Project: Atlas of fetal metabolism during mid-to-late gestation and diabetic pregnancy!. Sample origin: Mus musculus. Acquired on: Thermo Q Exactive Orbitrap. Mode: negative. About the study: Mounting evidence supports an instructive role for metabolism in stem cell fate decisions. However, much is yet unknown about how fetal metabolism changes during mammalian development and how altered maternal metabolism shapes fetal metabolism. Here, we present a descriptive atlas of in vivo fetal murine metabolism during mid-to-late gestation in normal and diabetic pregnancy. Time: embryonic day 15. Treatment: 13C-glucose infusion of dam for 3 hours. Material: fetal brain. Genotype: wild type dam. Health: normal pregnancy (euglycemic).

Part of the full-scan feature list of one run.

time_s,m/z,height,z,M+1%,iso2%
30,166.068,1.0e4,-,-,-
33,194.938,9.3e3,-,-,-
40,182.895,1.6e4,-,-,-
47,166.029,3.5e4,-,-,-
50,182.934,7.4e4,-,-,-
57,237.132,1.0e4,-,-,-
60,182.930,3.8e4,-,-,-
60,182.979,2.4e4,-,-,-
63,167.052,2.5e4,-,-,-
63,183.002,9.0e3,-,-,-
67,182.956,6.6e4,-,-,-
67,166.068,1.0e4,-,-,-
70,166.077,3.0e4,-,-,-
70,166.046,2.9e4,-,-,-
70,184.951,2.3e4,-,-,-
70,166.025,9.6e3,-,-,-
80,182.973,2.6e4,-,-,-
83,808.507,2.0e5,-,-,-
83,416.758,1.6e5,2,54,-
83,92.727,1.2e5,-,-,-
83,819.513,1.1e5,-,-,-
83,182.896,3.9e4,-,-,-
86,773.528,2.1e5,1,71,-
86,335.150,1.3e5,-,-,-
86,470.254,1.0e5,-,-,-
86,732.477,9.6e4,-,-,-
86,736.487,9.3e4,-,-,-
86,367.356,9.3e4,-,-,-
86,313.077,8.8e4,-,-,-
86,121.321,7.6e4,-,-,-
86,297.278,6.8e4,-,-,-
89,485.250,1.6e5,-,-,-
89,267.091,1.3e5,-,-,-
89,714.503,1.2e5,-,-,-
89,88.172,1.2e5,-,-,-
89,305.246,1.1e5,-,-,-
89,329.247,1.0e5,-,-,-
89,555.269,1.0e5,-,-,-
89,90.952,9.6e4,-,-,-
89,359.143,9.5e4,-,-,-
89,421.224,8.9e4,-,-,-
89,326.145,8.4e4,-,-,-
89,483.272,8.3e4,-,-,-
89,91.287,8.1e4,-,-,-
89,182.934,8.0e4,-,-,-
89,716.518,7.9e4,-,-,-
89,70.816,7.7e4,-,-,-
89,469.247,7.6e4,-,-,-
89,88.059,7.1e4,-,-,-
89,87.837,6.5e4,-,-,-
89,283.135,5.7e4,-,-,-
89,77.477,5.7e4,-,-,-
89,84.946,5.4e4,-,-,-
89,890.551,5.2e4,-,-,-
92,384.309,2.2e5,-,-,-
92,368.260,2.1e5,1,30,-
92,265.146,2.0e5,-,-,-
92,91.176,1.7e5,-,-,-
92,310.310,1.7e5,-,-,-
92,838.519,1.3e5,-,-,-
92,400.304,1.3e5,-,-,-
92,321.172,1.2e5,-,-,-
92,331.262,1.1e5,-,-,-
92,93.618,9.8e4,-,-,-
92,182.987,9.6e4,-,-,-
92,295.121,9.3e4,-,-,-
92,291.122,8.5e4,-,-,-
92,341.176,6.8e4,-,-,-
92,250.143,6.7e4,-,-,-
92,740.517,5.6e4,-,-,-
92,87.836,5.4e4,-,-,-
92,90.950,5.4e4,-,-,-
95,299.257,1.9e5,-,-,-
95,239.200,1.8e5,-,-,-
95,298.237,1.7e5,-,-,-
95,248.078,1.6e5,-,-,-
95,341.278,1.5e5,-,-,-
95,278.299,1.4e5,-,-,-
95,322.237,1.3e5,-,-,-
95,255.122,1.2e5,-,-,-
95,91.242,1.1e5,-,-,-
95,255.258,9.6e4,-,-,-
95,778.555,9.5e4,-,-,-
95,283.226,7.8e4,-,-,-
95,343.248,7.7e4,-,-,-
95,70.317,7.7e4,-,-,-
95,804.571,7.5e4,-,-,-
95,463.162,7.0e4,-,-,-
95,283.294,6.5e4,-,-,-
95,327.162,5.8e4,-,-,-
95,279.890,5.4e4,-,-,-
95,645.444,5.0e4,-,-,-
95,184.987,3.6e4,-,-,-
98,385.163,2.2e5,-,-,-
98,241.179,2.0e5,-,-,-
98,244.136,1.9e5,-,-,-
98,326.267,1.9e5,-,-,-
98,401.288,1.7e5,-,-,-
98,848.594,1.7e5,1,42,-
98,283.214,1.5e5,-,-,-
